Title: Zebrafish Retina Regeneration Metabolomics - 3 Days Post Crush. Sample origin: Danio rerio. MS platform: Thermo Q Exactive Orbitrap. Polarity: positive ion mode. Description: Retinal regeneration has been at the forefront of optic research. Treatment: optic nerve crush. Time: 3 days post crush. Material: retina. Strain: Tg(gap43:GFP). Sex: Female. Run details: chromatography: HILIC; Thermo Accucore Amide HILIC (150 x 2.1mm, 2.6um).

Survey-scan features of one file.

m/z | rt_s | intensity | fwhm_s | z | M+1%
432.280 | 60 | 4.4e6 | 4 | - | -
79.022 | 62 | 2.6e9 | 4 | 1 | 2
80.021 | 62 | 2.1e7 | 5 | 1 | 2
159.031 | 62 | 9.7e6 | 5 | 1 | 6
158.038 | 62 | 4.3e6 | 5 | - | -
303.145 | 64 | 4.4e6 | 7 | 1 | 18
116.071 | 64 | 3.7e6 | 5 | - | -
80.025 | 66 | 4.1e7 | 12 | - | -
79.022 | 67 | 2.3e9 | 7 | 1 | 0
122.071 | 68 | 5.0e6 | 4 | - | -
81.045 | 68 | 4.7e6 | 5 | 1 | 6
287.150 | 69 | 6.8e8 | 23 | 1 | 16
309.132 | 69 | 3.6e6 | 17 | 1 | 20
288.147 | 70 | 9.1e6 | 24 | 1 | 15
122.071 | 71 | 5.2e6 | 12 | 1 | 9
81.045 | 71 | 4.2e6 | 7 | - | -
79.022 | 72 | 1.2e9 | 3 | - | -
79.022 | 73 | 1.2e9 | 14 | - | -
123.055 | 73 | 1.4e7 | 15 | - | -
130.159 | 74 | 2.0e7 | 21 | 1 | 8
122.097 | 76 | 1.2e7 | 12 | - | -
114.092 | 78 | 6.9e6 | 9 | - | -
122.097 | 79 | 1.4e7 | 4 | - | -
122.071 | 83 | 3.8e6 | 4 | - | -
79.022 | 84 | 4.4e8 | 4 | - | -
79.022 | 85 | 5.3e8 | 5 | - | -
122.097 | 85 | 3.2e7 | 12 | - | -
79.022 | 89 | 3.8e8 | 16 | - | -
192.065 | 91 | 7.3e6 | 22 | 1 | 11
217.107 | 91 | 5.0e6 | 28 | - | -
220.097 | 91 | 4.6e6 | 18 | - | -
114.092 | 95 | 7.3e6 | 19 | - | -
168.065 | 95 | 7.0e6 | 23 | 1 | 9
150.055 | 96 | 4.6e6 | 21 | 1 | 9
122.097 | 101 | 3.6e7 | 5 | - | -
79.022 | 102 | 2.2e8 | 4 | - | -
158.081 | 102 | 1.1e7 | 6 | - | -
81.018 | 103 | 1.3e7 | 22 | - | -
138.091 | 104 | 5.3e6 | 9 | 1 | 8
79.022 | 105 | 2.4e8 | 3 | - | -
79.022 | 106 | 2.2e8 | 5 | 1 | 2
79.022 | 108 | 2.2e8 | 9 | 1 | 0
122.097 | 110 | 3.8e7 | 7 | - | -
79.022 | 115 | 1.7e8 | 5 | - | -
123.100 | 115 | 3.4e6 | 50 | - | -
215.070 | 116 | 5.6e6 | 4 | 1 | 8
193.088 | 117 | 3.9e6 | 13 | - | -
136.062 | 118 | 7.5e6 | 3 | - | -
210.114 | 118 | 4.0e6 | 13 | 1 | 7
122.097 | 119 | 4.0e7 | 6 | - | -
114.092 | 119 | 8.3e6 | 5 | - | -
122.097 | 122 | 4.0e7 | 15 | - | -
114.092 | 124 | 8.6e6 | 22 | - | -
136.062 | 129 | 4.2e7 | 6 | - | -
316.212 | 130 | 1.3e7 | 34 | 1 | 17
146.117 | 130 | 4.1e6 | 23 | 1 | 8
114.092 | 133 | 9.4e6 | 27 | - | -
135.102 | 133 | 3.5e6 | 130 | - | -
192.132 | 134 | 1.5e7 | 39 | 1 | 3
217.107 | 134 | 6.1e6 | 24 | - | -
119.086 | 141 | 4.3e6 | 14 | 1 | 9
136.112 | 142 | 8.9e6 | 13 | 1 | 10
220.118 | 145 | 9.2e7 | 19 | 1 | 10
178.134 | 145 | 5.6e6 | 19 | 1 | 11
242.100 | 146 | 1.3e7 | 21 | 1 | 9
248.222 | 146 | 9.5e6 | 22 | 1 | 13
114.092 | 147 | 8.8e6 | 7 | - | -
122.097 | 149 | 2.9e7 | 4 | - | -
136.062 | 151 | 4.9e7 | 6 | 1 | 6
122.097 | 152 | 5.3e7 | 9 | - | -
137.046 | 152 | 7.1e6 | 3 | - | -
114.092 | 153 | 8.9e6 | 4 | - | -
79.022 | 155 | 1.1e7 | 6 | - | -
136.062 | 157 | 5.7e7 | 7 | 1 | 5
114.092 | 157 | 8.9e6 | 5 | - | -
217.107 | 157 | 6.3e6 | 22 | - | -
144.982 | 157 | 6.0e6 | 77 | 1 | 5
159.028 | 158 | 1.2e7 | 5 | - | -
122.097 | 160 | 5.5e7 | 6 | - | -
136.062 | 160 | 4.5e7 | 4 | - | -
156.138 | 160 | 4.2e6 | 20 | 1 | 11
217.107 | 161 | 5.6e6 | 8 | - | -
137.046 | 162 | 2.8e8 | 7 | 1 | 7
130.159 | 162 | 7.7e6 | 32 | - | -
114.092 | 164 | 9.0e6 | 20 | - | -
137.043 | 164 | 3.3e6 | 3 | - | -
159.028 | 165 | 2.1e7 | 7 | - | -
108.081 | 167 | 5.1e6 | 79 | - | -
84.081 | 167 | 3.6e6 | 76 | - | -
122.097 | 169 | 6.6e7 | 8 | - | -
404.142 | 170 | 1.1e7 | 21 | 1 | 16
269.101 | 170 | 3.5e6 | 25 | 1 | 9
268.104 | 171 | 2.0e8 | 26 | 1 | 11
217.107 | 171 | 5.5e6 | 5 | - | -
137.043 | 171 | 4.5e6 | 13 | - | -
159.028 | 172 | 2.6e7 | 7 | - | -
137.046 | 174 | 6.6e8 | 8 | 1 | 5
122.097 | 174 | 6.5e7 | 3 | - | -
250.057 | 175 | 4.3e6 | 59 | 1 | 12
217.107 | 177 | 5.5e6 | 9 | - | -
159.028 | 178 | 3.9e7 | 5 | - | -
123.100 | 178 | 5.7e6 | 25 | - | -
102.128 | 178 | 5.0e6 | 3 | - | -
137.046 | 180 | 7.0e8 | 4 | 1 | 6
130.159 | 180 | 1.0e7 | 27 | 1 | 9
84.081 | 180 | 6.0e6 | 14 | - | -
159.028 | 181 | 4.5e7 | 4 | 1 | 6
273.084 | 181 | 3.1e7 | 16 | 1 | 11
295.066 | 181 | 1.5e7 | 20 | 1 | 12
138.043 | 181 | 1.1e7 | 23 | - | -
136.112 | 181 | 9.0e6 | 23 | 1 | 11
122.097 | 182 | 6.8e7 | 4 | - | -
248.222 | 182 | 5.3e6 | 7 | 1 | 15
137.046 | 183 | 6.9e8 | 7 | 1 | 6
102.128 | 183 | 2.0e8 | 3 | - | -
150.128 | 183 | 4.5e6 | 53 | - | -
102.128 | 184 | 2.6e8 | 5 | 1 | 9
102.128 | 185 | 3.1e8 | 5 | 1 | 8
166.072 | 185 | 2.8e7 | 5 | - | -
217.107 | 185 | 5.1e6 | 9 | - | -
102.128 | 186 | 3.6e8 | 4 | 1 | 9
102.128 | 188 | 5.0e8 | 4 | 1 | 0
142.123 | 188 | 5.9e6 | 21 | 1 | 9
114.092 | 189 | 8.2e6 | 28 | - | -
122.097 | 190 | 6.2e7 | 6 | - | -
146.117 | 190 | 3.1e7 | 7 | 1 | 9
74.097 | 190 | 4.3e6 | 8 | - | -
122.097 | 192 | 5.6e7 | 5 | - | -
102.128 | 193 | 6.5e8 | 6 | 1 | 0
102.128 | 194 | 6.8e8 | 10 | 1 | 0
103.131 | 194 | 4.6e7 | 12 | 1 | 3
166.072 | 195 | 9.0e7 | 10 | - | -
217.107 | 195 | 4.9e6 | 6 | - | -
151.075 | 196 | 3.3e7 | 4 | - | -
318.081 | 196 | 6.0e6 | 9 | 1 | 11
236.078 | 196 | 4.8e6 | 10 | 1 | 8
278.088 | 196 | 3.6e6 | 8 | 1 | 11
122.097 | 198 | 4.7e7 | 7 | - | -
304.140 | 198 | 5.6e6 | 9 | 1 | 16
151.075 | 200 | 3.7e7 | 5 | 1 | 10
168.102 | 200 | 2.3e7 | 10 | 1 | 10
153.041 | 200 | 1.4e7 | 7 | - | -
116.107 | 200 | 8.1e6 | 5 | - | -
84.081 | 201 | 8.1e6 | 60 | 1 | 6
120.066 | 201 | 6.0e6 | 9 | - | -
166.072 | 202 | 1.2e8 | 5 | 1 | 0
188.054 | 202 | 7.4e6 | 14 | 1 | 7
167.076 | 202 | 7.4e6 | 17 | 1 | 4
114.066 | 202 | 7.0e6 | 4 | - | -
79.022 | 202 | 5.7e6 | 67 | - | -
115.070 | 204 | 7.7e6 | 3 | - | -
122.097 | 205 | 4.2e7 | 12 | - | -
259.119 | 205 | 2.0e7 | 7 | 1 | 13
153.041 | 205 | 1.7e7 | 7 | 1 | 6
116.107 | 205 | 1.2e7 | 6 | 1 | 7
279.131 | 205 | 7.4e6 | 5 | 1 | 11
74.097 | 205 | 6.4e6 | 15 | - | -
120.056 | 205 | 3.7e6 | 5 | - | -
114.066 | 208 | 8.1e8 | 4 | 1 | 0
74.097 | 209 | 9.7e6 | 6 | 1 | 4
114.066 | 210 | 9.2e8 | 3 | 1 | 0
227.125 | 210 | 8.9e7 | 8 | 1 | 9
136.048 | 210 | 1.1e7 | 8 | 1 | 4
115.063 | 210 | 9.7e6 | 9 | 1 | 4
114.066 | 212 | 9.1e8 | 6 | 1 | 4
152.079 | 213 | 6.3e6 | 4 | 1 | 5
122.097 | 214 | 3.2e7 | 4 | 1 | 0
168.102 | 214 | 3.1e7 | 6 | 1 | 10
120.066 | 216 | 7.3e6 | 9 | 1 | 5
114.092 | 217 | 7.8e6 | 12 | - | -
160.076 | 217 | 3.7e6 | 4 | - | -
158.154 | 218 | 6.1e6 | 8 | 1 | 10
120.066 | 219 | 7.1e6 | 5 | 1 | 5
167.093 | 219 | 4.1e6 | 6 | 1 | 8
114.092 | 220 | 7.9e6 | 4 | - | -
160.133 | 223 | 7.7e6 | 3 | - | -
137.046 | 223 | 4.1e6 | 18 | - | -
295.122 | 224 | 6.5e7 | 12 | 1 | 14
118.123 | 225 | 9.9e6 | 5 | 1 | 7
302.196 | 225 | 8.2e6 | 8 | 1 | 16
120.066 | 226 | 7.0e6 | 5 | - | -
217.107 | 226 | 5.4e6 | 21 | - | -
246.206 | 226 | 3.9e6 | 7 | 1 | 13
160.133 | 227 | 2.5e7 | 5 | 1 | 8
160.076 | 228 | 8.8e6 | 6 | 1 | 10
114.092 | 228 | 7.9e6 | 8 | - | -
122.097 | 229 | 2.1e7 | 6 | - | -
377.145 | 229 | 1.2e7 | 7 | 1 | 18
120.066 | 230 | 6.6e6 | 12 | - | -
112.051 | 230 | 4.3e6 | 3 | - | -
300.199 | 231 | 4.1e6 | 12 | 2 | 35
122.097 | 232 | 2.0e7 | 22 | - | -
192.113 | 233 | 3.9e6 | 7 | 1 | 10
112.051 | 234 | 2.0e7 | 7 | 1 | 6
114.092 | 234 | 8.1e6 | 26 | - | -
112.051 | 235 | 2.3e7 | 3 | 1 | 5
217.107 | 235 | 5.4e6 | 9 | - | -
202.180 | 236 | 1.2e8 | 5 | 1 | 0
203.184 | 236 | 1.4e7 | 5 | 1 | 5
246.206 | 236 | 4.6e6 | 5 | 1 | 12
164.093 | 237 | 1.8e8 | 6 | 1 | 0
137.046 | 237 | 8.4e7 | 6 | - | -
165.096 | 237 | 1.3e7 | 6 | 1 | 3
291.070 | 237 | 1.2e7 | 16 | 1 | 11
141.102 | 237 | 3.6e6 | 7 | 1 | 9
380.131 | 238 | 4.3e6 | 7 | 1 | 15
174.149 | 238 | 4.1e6 | 7 | 1 | 11
214.134 | 239 | 4.9e6 | 7 | 1 | 15
152.057 | 240 | 2.1e7 | 3 | - | -
559.150 | 240 | 1.1e7 | 10 | 1 | 20
217.107 | 241 | 5.6e6 | 5 | - | -
496.339 | 241 | 3.9e6 | 7 | 1 | 25
327.141 | 241 | 3.7e6 | 13 | 1 | 14
537.169 | 242 | 1.6e7 | 9 | 1 | 21
313.125 | 244 | 5.1e6 | 12 | 1 | 14
152.057 | 245 | 2.4e8 | 4 | 1 | 8
269.088 | 245 | 5.9e7 | 12 | 1 | 11
351.185 | 245 | 1.3e7 | 5 | 1 | 19
138.049 | 245 | 1.1e7 | 7 | 1 | 3
120.066 | 245 | 6.1e6 | 12 | - | -
230.121 | 245 | 5.0e6 | 6 | 1 | 12
166.086 | 245 | 4.5e6 | 7 | 1 | 9
137.046 | 246 | 2.0e8 | 12 | 1 | 0
307.044 | 246 | 6.7e6 | 13 | 1 | 11
420.137 | 247 | 2.6e7 | 8 | 1 | 16
442.119 | 247 | 1.1e7 | 8 | 1 | 16
266.138 | 248 | 1.0e7 | 8 | 1 | 13
217.107 | 248 | 5.4e6 | 6 | - | -
152.053 | 249 | 3.8e6 | 6 | - | -
153.060 | 250 | 3.0e7 | 7 | 1 | 2
126.066 | 250 | 1.7e7 | 5 | 1 | 6
180.149 | 250 | 1.2e7 | 5 | 1 | 10
152.057 | 251 | 5.6e8 | 7 | 1 | 0
303.106 | 251 | 4.9e7 | 7 | 1 | 11
174.039 | 251 | 3.3e7 | 8 | 1 | 5
246.170 | 251 | 3.3e7 | 9 | 1 | 13
153.060 | 251 | 3.1e7 | 3 | 1 | 2
325.088 | 251 | 1.8e7 | 8 | 1 | 11
190.012 | 251 | 1.5e7 | 8 | 1 | 6
153.054 | 251 | 9.6e6 | 9 | 1 | 6
122.097 | 252 | 1.5e7 | 6 | - | -
627.187 | 252 | 1.1e7 | 8 | 1 | 22
217.107 | 252 | 5.5e6 | 15 | - | -
223.108 | 252 | 4.7e6 | 5 | 1 | 11
211.105 | 254 | 5.6e6 | 7 | 1 | 8
225.134 | 254 | 5.4e6 | 6 | 1 | 11
152.057 | 255 | 2.0e8 | 5 | - | -
337.169 | 255 | 4.0e6 | 5 | 1 | 16
328.136 | 256 | 6.0e6 | 7 | 1 | 12
182.067 | 257 | 8.2e6 | 10 | 1 | 6
147.076 | 259 | 3.5e6 | 5 | - | -
150.077 | 260 | 3.5e8 | 5 | 1 | 0
151.081 | 260 | 2.2e7 | 5 | 1 | 3
114.092 | 260 | 7.6e6 | 27 | - | -
151.074 | 260 | 6.3e6 | 5 | 1 | 7
104.107 | 262 | 8.4e8 | 3 | 1 | 1
180.051 | 262 | 1.4e7 | 6 | 1 | 7
181.108 | 262 | 1.1e7 | 5 | 1 | 9
202.014 | 262 | 3.9e6 | 5 | 1 | 4
180.032 | 263 | 4.2e7 | 5 | 1 | 6
129.041 | 263 | 4.1e6 | 5 | - | -
104.107 | 265 | 2.6e9 | 4 | 1 | 0
243.183 | 267 | 1.1e7 | 5 | 1 | 12
104.107 | 268 | 2.6e9 | 8 | 1 | 6
105.104 | 268 | 1.0e7 | 9 | 1 | 6
238.093 | 270 | 4.3e7 | 7 | 1 | 10
104.107 | 271 | 1.4e9 | 4 | 1 | 8
126.022 | 272 | 7.1e6 | 7 | 1 | 3
168.032 | 272 | 5.2e6 | 6 | - | -
104.107 | 273 | 8.6e8 | 4 | 1 | 12
243.183 | 273 | 8.3e6 | 4 | - | -
254.161 | 273 | 3.6e6 | 4 | - | -
205.097 | 274 | 1.2e8 | 6 | 1 | 11
188.070 | 274 | 9.8e7 | 6 | 1 | 11
198.043 | 275 | 6.3e6 | 6 | 1 | 5
138.055 | 277 | 5.7e7 | 3 | 1 | 10
243.183 | 277 | 1.8e7 | 3 | 1 | 3
196.064 | 277 | 5.4e6 | 7 | 1 | 6
210.062 | 277 | 3.3e6 | 5 | 1 | 10
126.101 | 278 | 9.6e7 | 4 | - | -
127.123 | 278 | 7.6e6 | 4 | - | -
138.055 | 279 | 8.1e7 | 6 | 1 | 7
384.772 | 279 | 5.5e6 | 4 | 2 | 46
217.107 | 279 | 5.0e6 | 10 | - | -
194.088 | 279 | 4.6e6 | 9 | - | -
166.086 | 280 | 8.0e7 | 5 | 1 | 0
120.081 | 280 | 2.4e7 | 3 | 1 | 13
152.057 | 280 | 1.7e7 | 13 | - | -
137.069 | 281 | 5.8e6 | 9 | 1 | 4
172.106 | 282 | 6.3e8 | 8 | 1 | 3
127.123 | 282 | 1.4e8 | 4 | 1 | 0
171.103 | 282 | 3.5e7 | 8 | - | -
120.081 | 282 | 3.2e7 | 6 | 1 | 0
84.081 | 282 | 1.9e7 | 6 | - | -
125.098 | 282 | 1.3e7 | 8 | 1 | 10
112.051 | 282 | 1.2e7 | 3 | - | -
128.126 | 282 | 1.1e7 | 6 | 1 | 3
155.080 | 282 | 9.1e6 | 8 | 1 | 3
167.090 | 282 | 7.5e6 | 8 | 1 | 5
109.075 | 282 | 7.1e6 | 8 | 1 | 2
217.107 | 283 | 5.2e6 | 4 | 1 | 2
126.101 | 284 | 2.3e8 | 9 | 1 | 2
127.123 | 284 | 1.2e8 | 7 | 1 | 0
232.154 | 284 | 2.9e7 | 9 | 1 | 13
112.051 | 285 | 4.1e7 | 4 | 1 | 6
244.093 | 285 | 3.0e7 | 7 | 1 | 9
309.138 | 286 | 2.0e7 | 5 | 1 | 15
487.178 | 286 | 1.4e7 | 5 | 1 | 20
188.074 | 286 | 1.1e7 | 5 | 1 | 8
120.102 | 286 | 1.1e7 | 5 | 1 | 6
266.075 | 286 | 8.1e6 | 6 | 1 | 9
114.092 | 286 | 7.2e6 | 6 | - | -
217.107 | 286 | 5.4e6 | 5 | - | -
104.107 | 287 | 1.6e7 | 4 | - | -
120.102 | 290 | 7.9e6 | 7 | 1 | 8
104.107 | 291 | 1.2e7 | 6 | - | -
114.092 | 291 | 7.3e6 | 3 | - | -
164.128 | 291 | 5.4e6 | 4 | - | -
217.107 | 293 | 5.1e6 | 4 | - | -
104.107 | 294 | 1.2e7 | 17 | - | -
164.128 | 294 | 6.5e6 | 5 | 1 | 7
129.102 | 294 | 3.6e6 | 7 | 1 | 6
259.186 | 294 | 3.6e6 | 5 | 1 | 7
132.102 | 295 | 7.3e6 | 3 | - | -
284.099 | 296 | 1.0e8 | 7 | 1 | 11
567.190 | 296 | 9.3e6 | 5 | 1 | 21
114.092 | 297 | 7.4e6 | 8 | - | -
153.060 | 297 | 5.5e6 | 6 | 1 | 2
217.107 | 297 | 5.2e6 | 5 | - | -
132.102 | 298 | 8.2e7 | 8 | 1 | 0
86.097 | 298 | 1.5e7 | 4 | 1 | 6
589.172 | 299 | 4.4e6 | 10 | 1 | 20
226.155 | 299 | 3.3e6 | 5 | 1 | 12
132.102 | 300 | 8.2e7 | 4 | 1 | 0
133.105 | 300 | 4.9e6 | 8 | 1 | 3
138.122 | 300 | 4.3e6 | 10 | - | -
306.081 | 301 | 1.2e7 | 7 | 1 | 11
322.055 | 301 | 4.3e6 | 6 | 1 | 12
152.118 | 301 | 3.5e6 | 3 | 1 | 9
438.188 | 303 | 8.3e6 | 4 | 1 | 20
254.088 | 305 | 1.7e7 | 6 | 1 | 10
236.078 | 305 | 7.2e6 | 6 | 1 | 9
276.070 | 306 | 1.6e7 | 8 | 1 | 10
114.092 | 306 | 7.7e6 | 20 | - | -
292.044 | 306 | 5.2e6 | 7 | 1 | 10
170.081 | 307 | 5.5e6 | 4 | 1 | 9
266.096 | 307 | 3.7e6 | 5 | 1 | 13
176.164 | 308 | 8.0e6 | 7 | 1 | 10
117.102 | 308 | 6.6e6 | 6 | 1 | 5
100.076 | 308 | 5.1e6 | 6 | 1 | 6
175.071 | 308 | 3.8e6 | 6 | 1 | 7
138.122 | 309 | 9.7e8 | 5 | 1 | 0
91.114 | 311 | 2.3e8 | 5 | 1 | 0
137.119 | 311 | 3.8e7 | 7 | 1 | 18
90.110 | 311 | 8.7e6 | 8 | 1 | 9
91.114 | 312 | 2.2e8 | 5 | 1 | 0
152.118 | 312 | 3.4e6 | 4 | 1 | 9
230.139 | 313 | 1.1e7 | 6 | 1 | 12
91.114 | 314 | 1.7e8 | 8 | 1 | 0
122.071 | 315 | 8.9e6 | 3 | - | -
204.087 | 315 | 4.6e6 | 7 | 1 | 9
186.112 | 315 | 4.4e6 | 5 | 1 | 9
218.028 | 316 | 2.2e7 | 5 | 1 | 7
244.079 | 316 | 9.8e6 | 5 | 1 | 9
333.161 | 316 | 5.0e6 | 5 | 1 | 7
144.048 | 317 | 2.6e7 | 3 | - | -
325.133 | 317 | 5.7e6 | 4 | 1 | 14
218.139 | 318 | 2.1e7 | 4 | 1 | 15
234.002 | 318 | 4.9e6 | 6 | 1 | 6
265.111 | 319 | 1.2e9 | 5 | 1 | 13
122.071 | 319 | 3.6e8 | 4 | 1 | 5
144.048 | 319 | 1.1e8 | 4 | 1 | 6
266.109 | 319 | 1.5e7 | 5 | 1 | 9
266.111 | 319 | 7.2e6 | 4 | 1 | 20
123.068 | 319 | 4.0e6 | 5 | 1 | 5
122.071 | 320 | 3.0e8 | 5 | 1 | 6
206.886 | 321 | 3.8e6 | 3 | - | -
122.925 | 322 | 1.0e7 | 3 | - | -
290.847 | 323 | 6.4e6 | 5 | 1 | 4
122.925 | 325 | 2.5e7 | 6 | 1 | 1
206.886 | 325 | 7.3e6 | 10 | 1 | 2
114.092 | 327 | 5.6e6 | 5 | - | -
138.102 | 330 | 8.4e7 | 5 | 1 | 7
123.055 | 331 | 2.6e7 | 6 | 1 | 6
114.092 | 331 | 6.2e6 | 3 | - | -
255.097 | 332 | 3.9e7 | 6 | 1 | 12
123.055 | 334 | 2.0e7 | 6 | 1 | 8
114.092 | 334 | 6.4e6 | 9 | - | -
217.107 | 336 | 4.7e6 | 13 | - | -
144.102 | 337 | 3.7e6 | 5 | - | -
132.102 | 339 | 4.6e6 | 3 | 1 | 11
144.102 | 340 | 2.0e7 | 4 | 1 | 7
114.092 | 341 | 8.0e6 | 20 | - | -
217.107 | 341 | 5.4e6 | 10 | - | -
118.086 | 343 | 1.5e9 | 5 | 1 | 6
119.083 | 343 | 5.4e6 | 4 | 1 | 8
118.086 | 344 | 1.7e9 | 5 | 1 | 5
126.022 | 344 | 8.6e7 | 4 | - | -
257.147 | 344 | 3.6e7 | 5 | 1 | 11
235.165 | 344 | 4.9e6 | 4 | 1 | 6
